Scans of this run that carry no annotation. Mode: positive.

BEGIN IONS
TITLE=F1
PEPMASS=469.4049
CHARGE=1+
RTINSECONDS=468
191.180 999
163.148 544
109.102 483
95.086 468
149.133 392
123.117 281
135.117 267
203.180 244
121.101 234
81.070 194
107.086 178
147.117 164
217.195 160
161.133 153
END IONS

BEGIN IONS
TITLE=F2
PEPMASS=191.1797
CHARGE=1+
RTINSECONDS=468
191.180 999
121.102 785
135.117 775
95.086 733
109.102 458
107.086 395
69.071 280
149.133 278
93.070 215
83.086 169
81.071 107
97.102 107
123.117 76
55.055 67
END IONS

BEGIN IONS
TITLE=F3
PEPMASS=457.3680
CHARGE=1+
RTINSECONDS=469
187.148 999
219.174 932
243.174 699
201.164 639
95.086 637
247.169 560
421.346 543
123.117 533
133.101 506
121.101 496
109.101 466
149.096 429
139.075 413
191.180 394
END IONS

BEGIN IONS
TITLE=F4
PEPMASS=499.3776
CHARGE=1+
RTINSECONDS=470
499.373 999
95.086 567
191.180 492
203.180 447
135.117 397
189.165 390
109.102 331
121.102 320
119.086 317
133.102 266
107.086 256
147.117 228
81.071 227
123.117 221
END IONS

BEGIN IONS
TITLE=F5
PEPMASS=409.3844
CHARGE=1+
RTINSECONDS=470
163.148 999
191.180 849
95.086 841
109.102 840
149.133 633
121.102 496
135.117 453
107.086 442
123.117 437
81.070 408
217.195 383
161.133 336
63.980 328
147.117 324
END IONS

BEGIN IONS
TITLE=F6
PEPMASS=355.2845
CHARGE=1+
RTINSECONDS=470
57.071 999
71.086 802
95.086 514
85.102 499
81.070 324
83.086 261
109.102 245
67.055 181
69.071 174
355.282 110
97.102 101
123.117 90
55.055 85
64.051 52
END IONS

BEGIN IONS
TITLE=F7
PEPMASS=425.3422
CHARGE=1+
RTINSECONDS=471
425.342 999
69.071 228
95.086 176
177.164 147
109.102 134
121.102 133
149.133 114
81.070 113
135.117 110
107.086 105
83.086 98
189.164 86
133.101 84
119.086 74
END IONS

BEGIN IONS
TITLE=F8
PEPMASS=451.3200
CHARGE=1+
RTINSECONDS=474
98.985 999
199.038 899
83.050 425
71.050 292
151.016 99
101.061 84
55.055 42
169.027 30
200.041 29
57.071 26
71.086 25
END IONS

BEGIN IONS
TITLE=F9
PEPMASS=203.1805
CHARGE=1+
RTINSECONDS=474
203.180 999
133.102 590
147.118 588
119.086 381
95.086 300
161.133 295
109.102 241
105.071 238
107.086 188
175.149 120
121.102 103
69.071 100
81.071 93
93.071 70
END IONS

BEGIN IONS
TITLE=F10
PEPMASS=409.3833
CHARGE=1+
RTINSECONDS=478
95.086 999
109.102 893
81.070 527
121.101 503
107.086 500
149.132 491
135.117 480
191.179 423
163.148 422
69.071 417
123.117 396
161.133 294
147.117 257
133.101 248
END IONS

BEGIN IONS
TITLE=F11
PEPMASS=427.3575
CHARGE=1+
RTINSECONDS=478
95.086 999
109.102 812
121.102 607
81.071 537
135.117 523
107.086 504
149.133 423
123.117 366
163.149 365
69.071 323
191.180 316
177.164 315
189.164 284
133.102 278
END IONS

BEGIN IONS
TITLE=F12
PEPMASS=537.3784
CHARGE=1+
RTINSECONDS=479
211.131 999
367.247 957
64.017 355
89.061 268
537.376 175
57.071 157
349.235 141
179.105 122
71.086 70
368.250 67
193.121 64
64.013 56
212.134 49
85.102 34
END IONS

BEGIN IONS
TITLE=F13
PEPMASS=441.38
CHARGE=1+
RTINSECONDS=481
95.087 999
109.102 835
135.118 575
81.071 563
287.239 502
121.103 495
107.087 490
123.118 425
149.134 361
147.118 356
137.134 346
133.102 343
119.087 338
288.243 319
END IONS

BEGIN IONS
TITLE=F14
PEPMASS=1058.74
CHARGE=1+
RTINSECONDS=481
1058.732 999
1057.729 959
END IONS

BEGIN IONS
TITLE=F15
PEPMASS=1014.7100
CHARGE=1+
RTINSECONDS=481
1014.706 999
1013.703 959
END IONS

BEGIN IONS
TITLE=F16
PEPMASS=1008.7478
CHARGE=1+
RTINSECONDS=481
89.061 999
71.087 241
133.087 232
85.102 190
87.045 187
73.066 106
117.092 59
97.102 52
83.086 42
177.113 34
73.029 31
131.071 24
END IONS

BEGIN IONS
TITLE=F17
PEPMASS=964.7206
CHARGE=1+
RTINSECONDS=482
89.061 999
71.087 242
133.087 217
85.102 190
87.045 154
73.066 116
117.092 60
97.102 46
69.071 43
83.087 42
177.113 31
73.029 24
90.064 20
END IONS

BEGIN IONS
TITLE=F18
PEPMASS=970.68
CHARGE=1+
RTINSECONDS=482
969.674 999
970.678 967
END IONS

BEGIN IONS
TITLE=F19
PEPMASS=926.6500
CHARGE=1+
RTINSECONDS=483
925.644 999
926.648 960
END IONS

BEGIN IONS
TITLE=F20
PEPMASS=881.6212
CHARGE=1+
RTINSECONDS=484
881.618 999
63.946 12
63.942 10
END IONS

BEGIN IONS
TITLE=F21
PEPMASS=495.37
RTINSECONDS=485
495.366 999
89.060 235
57.071 183
71.086 74
85.102 61
END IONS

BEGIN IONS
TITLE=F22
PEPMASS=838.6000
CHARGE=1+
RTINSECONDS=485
837.593 999
838.596 870
END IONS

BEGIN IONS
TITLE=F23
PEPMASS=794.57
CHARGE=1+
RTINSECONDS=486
793.566 999
794.570 819
END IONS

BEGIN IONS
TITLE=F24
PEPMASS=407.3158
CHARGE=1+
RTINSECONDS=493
179.107 999
161.096 549
133.101 528
107.086 431
135.117 210
93.070 194
121.065 135
95.086 59
109.101 58
180.110 56
105.070 55
119.086 48
151.112 43
197.117 42
END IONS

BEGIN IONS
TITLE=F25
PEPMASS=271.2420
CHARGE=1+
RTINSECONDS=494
271.242 999
105.070 873
95.086 681
109.101 600
119.086 562
69.070 552
107.086 521
161.132 471
125.132 442
175.148 436
81.070 421
177.163 401
121.101 378
149.132 361
END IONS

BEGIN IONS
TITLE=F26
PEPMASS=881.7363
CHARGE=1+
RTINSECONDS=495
441.372 999
442.376 156
233.190 49
423.362 41
177.164 39
287.236 35
135.117 31
191.179 28
95.086 26
109.101 26
END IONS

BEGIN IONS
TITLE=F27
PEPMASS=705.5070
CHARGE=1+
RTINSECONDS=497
705.508 999
645.470 40
333.205 18
420.231 13
419.227 12
81.071 9
95.086 5
END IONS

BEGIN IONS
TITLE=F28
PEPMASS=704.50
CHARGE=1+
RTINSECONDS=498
704.501 999
419.226 32
645.468 10
420.229 10
89.060 6
END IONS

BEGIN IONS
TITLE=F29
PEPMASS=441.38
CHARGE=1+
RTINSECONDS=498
441.375 999
95.087 265
109.102 166
177.165 146
135.118 141
235.172 123
423.365 110
121.103 107
287.240 102
233.192 101
137.134 95
123.118 87
191.182 84
149.098 82
END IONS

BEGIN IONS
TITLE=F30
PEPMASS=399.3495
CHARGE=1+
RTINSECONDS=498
69.071 999
109.103 937
311.298 876
57.071 816
95.087 432
97.102 413
121.102 411
107.087 368
71.087 368
81.071 335
135.118 312
83.087 261
85.102 255
296.299 252
END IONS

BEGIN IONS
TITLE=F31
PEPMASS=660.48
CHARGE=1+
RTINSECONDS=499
660.480 999
375.202 41
END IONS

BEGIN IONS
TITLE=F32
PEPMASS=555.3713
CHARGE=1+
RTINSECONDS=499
555.366 999
89.061 536
130.160 471
235.096 463
314.848 450
END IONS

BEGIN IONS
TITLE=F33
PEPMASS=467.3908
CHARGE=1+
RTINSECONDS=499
95.086 999
109.102 701
121.102 408
119.086 383
107.086 318
133.102 304
81.071 295
135.118 272
147.118 251
161.133 242
217.196 211
149.133 191
203.180 178
105.071 173
END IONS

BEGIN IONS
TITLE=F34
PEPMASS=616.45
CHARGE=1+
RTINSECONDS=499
616.449 999
331.174 34
332.178 8
END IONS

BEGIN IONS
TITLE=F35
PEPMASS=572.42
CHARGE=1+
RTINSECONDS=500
572.423 999
287.147 42
END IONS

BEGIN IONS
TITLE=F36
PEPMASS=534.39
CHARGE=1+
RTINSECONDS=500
177.055 999
145.029 452
178.058 152
146.032 56
117.034 35
END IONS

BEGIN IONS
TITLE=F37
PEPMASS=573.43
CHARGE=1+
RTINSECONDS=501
573.431 999
287.146 17
288.151 9
END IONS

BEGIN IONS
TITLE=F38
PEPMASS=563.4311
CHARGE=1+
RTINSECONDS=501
563.427 999
64.016 776
58.066 78
510.447 57
81.071 56
89.061 54
289.304 48
END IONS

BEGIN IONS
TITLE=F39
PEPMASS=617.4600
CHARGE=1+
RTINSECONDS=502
617.459 999
81.071 14
95.086 13
85.077 10
177.055 5
END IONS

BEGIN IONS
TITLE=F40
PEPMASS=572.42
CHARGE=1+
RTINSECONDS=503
572.422 999
287.147 37
64.007 22
89.060 21
64.011 13
END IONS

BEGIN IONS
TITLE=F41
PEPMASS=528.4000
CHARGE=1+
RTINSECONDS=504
528.396 999
243.120 28
89.060 24
END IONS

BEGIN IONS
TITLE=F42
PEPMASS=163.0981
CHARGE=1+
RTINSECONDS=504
163.098 999
122.072 973
54.035 866
81.045 761
136.087 407
95.061 105
121.064 90
107.086 84
63.921 79
113.964 74
121.077 57
123.081 55
140.082 53
146.071 49
END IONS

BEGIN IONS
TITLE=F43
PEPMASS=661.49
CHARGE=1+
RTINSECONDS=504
661.484 999
349.199 10
95.086 7
89.060 6
81.070 5
107.086 5
END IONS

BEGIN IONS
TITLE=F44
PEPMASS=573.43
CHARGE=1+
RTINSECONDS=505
573.433 999
95.086 11
81.071 7
END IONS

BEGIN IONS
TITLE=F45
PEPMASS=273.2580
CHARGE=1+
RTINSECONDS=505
163.148 999
149.133 375
109.102 250
69.071 235
95.086 229
81.070 216
107.086 202
121.101 194
135.117 150
191.179 125
273.258 114
123.117 109
203.180 91
177.164 91
END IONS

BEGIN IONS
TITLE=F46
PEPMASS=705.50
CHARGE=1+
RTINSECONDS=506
64.054 999
645.475 992
589.445 546
393.228 345
95.086 307
333.206 274
449.255 272
57.071 146
646.478 145
81.071 145
389.232 143
93.071 138
END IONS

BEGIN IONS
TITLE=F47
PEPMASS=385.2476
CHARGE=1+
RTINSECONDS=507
273.121 999
160.996 787
102.013 415
385.247 294
118.974 59
274.124 55
71.086 49
57.071 43
231.099 23
END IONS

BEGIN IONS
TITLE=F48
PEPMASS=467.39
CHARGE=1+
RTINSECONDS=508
95.086 999
109.102 730
107.086 538
121.102 507
81.071 427
123.117 365
135.117 355
149.133 345
119.086 340
147.118 310
161.133 272
133.102 265
159.117 234
191.180 233
END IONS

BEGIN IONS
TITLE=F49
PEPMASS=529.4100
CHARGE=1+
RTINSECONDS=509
529.407 999
89.060 17
81.071 8
69.071 7
95.086 7
107.086 6
109.102 6
57.071 6
121.102 6
93.071 5
79.055 5
67.055 5
END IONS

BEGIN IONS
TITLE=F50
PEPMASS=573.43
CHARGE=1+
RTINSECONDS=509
573.433 999
89.060 16
95.086 7
END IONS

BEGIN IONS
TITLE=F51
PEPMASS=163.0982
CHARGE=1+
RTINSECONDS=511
163.098 999
122.072 946
54.035 827
81.046 711
136.087 418
95.061 111
121.065 88
123.079 63
121.077 63
140.082 57
97.077 54
120.056 48
107.086 48
110.072 43
END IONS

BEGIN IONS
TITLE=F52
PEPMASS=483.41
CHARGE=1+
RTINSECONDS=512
69.071 999
83.087 985
95.087 961
57.071 736
97.102 730
109.102 693
81.071 682
71.087 594
287.239 554
55.055 500
203.181 436
121.102 380
123.118 375
135.118 356
END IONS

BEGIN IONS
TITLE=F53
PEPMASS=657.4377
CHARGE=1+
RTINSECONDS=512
89.061 999
57.071 324
71.087 303
133.087 228
85.102 156
69.071 93
87.045 59
73.066 58
97.102 33
165.093 33
83.087 31
117.092 29
642.407 28
81.071 27
END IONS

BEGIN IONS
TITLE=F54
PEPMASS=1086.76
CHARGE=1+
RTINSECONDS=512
1086.757 999
1085.755 901
END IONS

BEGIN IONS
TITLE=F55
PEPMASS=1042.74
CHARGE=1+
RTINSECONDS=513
1042.736 999
1041.733 939
END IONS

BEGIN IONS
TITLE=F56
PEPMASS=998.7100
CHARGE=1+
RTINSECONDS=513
998.706 999
997.703 956
END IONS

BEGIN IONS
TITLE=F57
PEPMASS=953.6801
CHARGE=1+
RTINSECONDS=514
953.678 999
END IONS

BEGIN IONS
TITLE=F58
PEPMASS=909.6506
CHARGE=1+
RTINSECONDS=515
909.650 999
END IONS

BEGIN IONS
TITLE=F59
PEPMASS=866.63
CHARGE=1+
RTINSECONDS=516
866.626 999
865.623 921
END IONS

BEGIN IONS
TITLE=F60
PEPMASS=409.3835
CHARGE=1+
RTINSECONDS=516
95.086 999
109.102 934
121.102 655
149.133 631
135.117 539
123.117 517
191.180 439
107.086 391
81.071 385
163.148 364
137.133 290
189.164 252
161.133 250
147.117 248
END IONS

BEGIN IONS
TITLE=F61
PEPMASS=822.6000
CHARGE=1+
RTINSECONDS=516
822.599 999
821.596 932
END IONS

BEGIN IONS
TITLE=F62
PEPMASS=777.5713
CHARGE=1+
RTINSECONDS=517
777.571 999
END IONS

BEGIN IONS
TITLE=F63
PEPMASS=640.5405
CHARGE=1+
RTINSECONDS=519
89.061 999
71.087 290
57.071 289
133.087 247
85.102 189
73.066 72
87.045 58
97.102 54
83.087 45
69.071 42
117.092 29
177.113 26
111.118 23
END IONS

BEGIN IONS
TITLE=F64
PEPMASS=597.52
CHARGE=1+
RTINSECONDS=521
89.061 999
71.087 311
57.071 297
133.087 241
85.102 207
73.066 72
69.071 53
97.102 53
90.064 50
83.087 37
87.045 34
177.113 30
134.090 28
117.092 24
END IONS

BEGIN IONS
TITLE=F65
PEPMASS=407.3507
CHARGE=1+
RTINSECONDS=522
125.060 999
99.044 997
95.086 320
69.070 284
57.071 265
81.070 254
83.086 229
109.101 198
71.086 173
97.102 167
175.111 119
141.054 116
123.117 112
85.101 103
END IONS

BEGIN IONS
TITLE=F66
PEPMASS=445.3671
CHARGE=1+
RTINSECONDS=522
139.075 999
69.071 668
57.071 554
83.086 517
81.070 453
95.086 411
97.102 357
71.086 337
165.091 289
107.086 289
55.055 270
109.102 228
85.102 204
111.117 187
END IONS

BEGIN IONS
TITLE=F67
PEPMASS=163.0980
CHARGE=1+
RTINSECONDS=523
54.035 999
122.072 960
163.098 920
81.045 682
136.087 440
95.061 120
121.064 90
123.081 55
140.081 50
121.076 48
82.053 42
97.077 41
80.037 39
146.071 37
END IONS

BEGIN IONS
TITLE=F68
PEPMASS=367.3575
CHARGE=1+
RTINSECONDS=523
57.071 999
71.086 797
69.071 691
83.086 599
97.102 489
95.086 467
85.102 442
81.071 393
135.117 379
121.102 330
107.086 287
55.055 268
149.133 264
109.102 262
END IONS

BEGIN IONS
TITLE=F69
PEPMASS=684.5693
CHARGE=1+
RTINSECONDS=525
89.061 999
57.071 327
71.087 293
133.087 272
85.102 204
87.045 92
73.066 89
97.102 60
69.071 50
83.087 42
117.092 33
111.118 30
177.114 29
95.087 24
END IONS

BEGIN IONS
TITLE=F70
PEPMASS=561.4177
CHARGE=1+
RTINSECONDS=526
177.055 999
145.029 360
178.059 45
194.058 43
95.086 35
81.071 33
END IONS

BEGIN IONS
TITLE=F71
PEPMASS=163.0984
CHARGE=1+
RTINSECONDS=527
122.072 999
163.098 979
54.035 961
81.045 692
136.087 469
95.061 123
121.064 85
140.082 71
123.079 67
121.076 58
97.076 51
113.964 48
146.071 40
82.053 39
END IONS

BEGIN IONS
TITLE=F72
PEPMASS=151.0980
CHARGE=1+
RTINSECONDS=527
151.098 999
111.079 659
110.072 460
124.087 158
109.077 155
68.050 128
69.045 121
134.071 117
83.061 78
67.030 64
84.056 60
122.072 41
82.066 41
97.076 38
END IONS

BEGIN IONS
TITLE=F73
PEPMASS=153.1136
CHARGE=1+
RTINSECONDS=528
153.113 999
112.087 654
136.087 435
111.092 312
110.072 213
95.061 198
85.077 161
70.066 135
111.080 135
109.076 106
68.050 100
71.061 72
59.061 60
97.076 57
END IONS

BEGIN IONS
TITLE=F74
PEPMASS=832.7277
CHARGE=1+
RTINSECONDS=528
311.295 999
89.060 121
312.298 114
71.086 45
133.086 31
85.102 25
95.086 24
END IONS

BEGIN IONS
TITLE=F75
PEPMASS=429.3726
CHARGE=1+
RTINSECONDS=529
165.091 999
57.071 264
63.957 193
71.086 169
163.112 162
69.071 157
149.096 153
177.091 146
95.086 140
205.122 132
81.071 125
191.107 121
83.086 118
175.112 95
END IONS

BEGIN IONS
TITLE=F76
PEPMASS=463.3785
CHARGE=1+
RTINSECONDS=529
177.091 999
69.071 449
139.076 430
57.071 412
83.086 356
71.086 332
445.368 313
179.070 279
137.060 278
97.102 268
89.060 228
151.076 203
85.102 199
95.086 191
END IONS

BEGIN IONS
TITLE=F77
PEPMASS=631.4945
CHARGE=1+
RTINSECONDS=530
179.143 999
81.070 817
71.086 725
95.086 706
93.070 664
67.055 616
99.081 555
107.086 518
135.117 493
121.101 410
109.102 388
161.133 383
79.055 350
69.071 335
END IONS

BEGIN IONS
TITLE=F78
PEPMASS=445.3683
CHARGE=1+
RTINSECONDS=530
177.091 999
57.071 442
69.071 430
139.076 330
83.086 316
137.060 271
71.086 270
97.102 245
151.075 228
165.055 209
85.102 188
81.070 188
95.086 186
165.091 181
END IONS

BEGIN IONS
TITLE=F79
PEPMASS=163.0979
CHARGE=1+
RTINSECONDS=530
163.098 999
122.072 995
54.035 853
81.045 631
136.087 480
95.061 112
121.064 65
121.076 65
123.079 59
113.964 58
146.071 58
140.082 56
97.076 48
82.053 42
END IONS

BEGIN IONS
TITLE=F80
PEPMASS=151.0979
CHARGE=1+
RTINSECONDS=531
151.098 999
111.079 684
110.072 477
124.087 169
109.077 147
69.045 125
134.071 117
68.050 112
83.061 86
110.083 67
67.030 67
82.066 55
84.056 55
95.061 43
END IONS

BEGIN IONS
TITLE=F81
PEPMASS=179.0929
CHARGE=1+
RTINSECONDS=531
137.082 999
56.014 411
95.061 269
97.040 226
179.093 170
136.087 146
138.102 107
110.072 101
64.036 75
162.102 75
161.082 58
68.050 53
97.076 53
96.056 48
END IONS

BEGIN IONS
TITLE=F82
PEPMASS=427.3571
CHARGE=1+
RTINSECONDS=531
57.071 999
69.070 964
95.086 831
71.086 782
83.086 715
81.070 679
97.102 632
121.065 599
85.102 527
109.101 518
173.096 505
135.117 458
107.086 423
121.101 312
END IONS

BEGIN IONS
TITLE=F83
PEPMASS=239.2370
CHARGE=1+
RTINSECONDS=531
57.071 999
95.086 881
71.086 657
81.070 514
67.055 438
83.086 323
109.101 269
69.071 258
85.102 253
55.055 176
97.101 164
89.060 89
85.065 60
123.117 57
END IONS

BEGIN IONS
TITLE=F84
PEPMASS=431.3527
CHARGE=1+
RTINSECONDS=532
167.070 999
57.071 422
69.071 377
165.091 300
71.086 293
83.086 284
97.101 211
85.102 174
55.055 124
151.075 117
111.117 109
95.086 105
81.070 98
177.091 96
END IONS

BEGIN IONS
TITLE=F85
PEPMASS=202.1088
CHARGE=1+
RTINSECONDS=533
161.082 999
202.109 198
120.056 175
93.045 63
179.093 63
162.088 61
134.071 57
79.029 46
175.098 44
119.061 33
121.064 32
145.101 31
95.061 28
159.117 24
END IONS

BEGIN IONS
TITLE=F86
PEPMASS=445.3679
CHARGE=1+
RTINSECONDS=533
139.075 999
69.071 794
83.086 611
57.071 577
81.070 473
95.086 457
97.102 411
71.086 339
109.101 298
165.055 293
107.086 287
165.091 258
111.117 228
177.091 225
END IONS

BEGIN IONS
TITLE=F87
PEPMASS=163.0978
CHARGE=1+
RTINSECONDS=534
163.098 999
122.071 886
54.035 778
81.045 625
136.087 477
95.061 125
121.064 85
123.080 61
113.964 57
121.076 54
97.076 51
140.082 48
146.071 44
82.053 37
END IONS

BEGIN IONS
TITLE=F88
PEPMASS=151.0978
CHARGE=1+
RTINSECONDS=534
151.098 999
111.079 654
110.072 521
124.087 169
109.076 150
134.071 137
68.050 124
69.045 120
83.061 87
84.056 71
67.030 67
82.066 61
122.071 46
97.076 40
END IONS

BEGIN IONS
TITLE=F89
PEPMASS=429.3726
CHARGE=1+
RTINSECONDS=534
165.091 999
57.071 215
163.112 159
71.086 157
191.106 148
177.091 142
205.122 134
85.102 117
95.086 104
149.096 102
69.071 85
81.070 79
175.112 64
109.102 62
END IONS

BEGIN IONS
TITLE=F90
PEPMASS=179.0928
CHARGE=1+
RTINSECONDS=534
137.082 999
56.014 366
95.061 283
97.040 241
179.093 205
136.087 149
110.072 127
138.102 103
162.103 94
161.082 68
68.050 64
97.076 61
111.092 50
137.107 46
END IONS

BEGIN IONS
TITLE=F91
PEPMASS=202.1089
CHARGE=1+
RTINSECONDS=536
161.082 999
202.109 164
120.056 158
79.030 59
93.045 56
179.092 52
162.089 50
134.072 45
121.064 42
175.098 33
119.061 33
68.050 25
95.061 20
END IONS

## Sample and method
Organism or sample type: Euphorbiaceae
Instrument: Q-Exactive Plus
Preparation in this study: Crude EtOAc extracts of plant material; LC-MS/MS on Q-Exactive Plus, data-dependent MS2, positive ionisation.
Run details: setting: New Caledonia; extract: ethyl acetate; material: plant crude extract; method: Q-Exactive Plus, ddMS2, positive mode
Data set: New Caledonian Euphorbiaceae part2
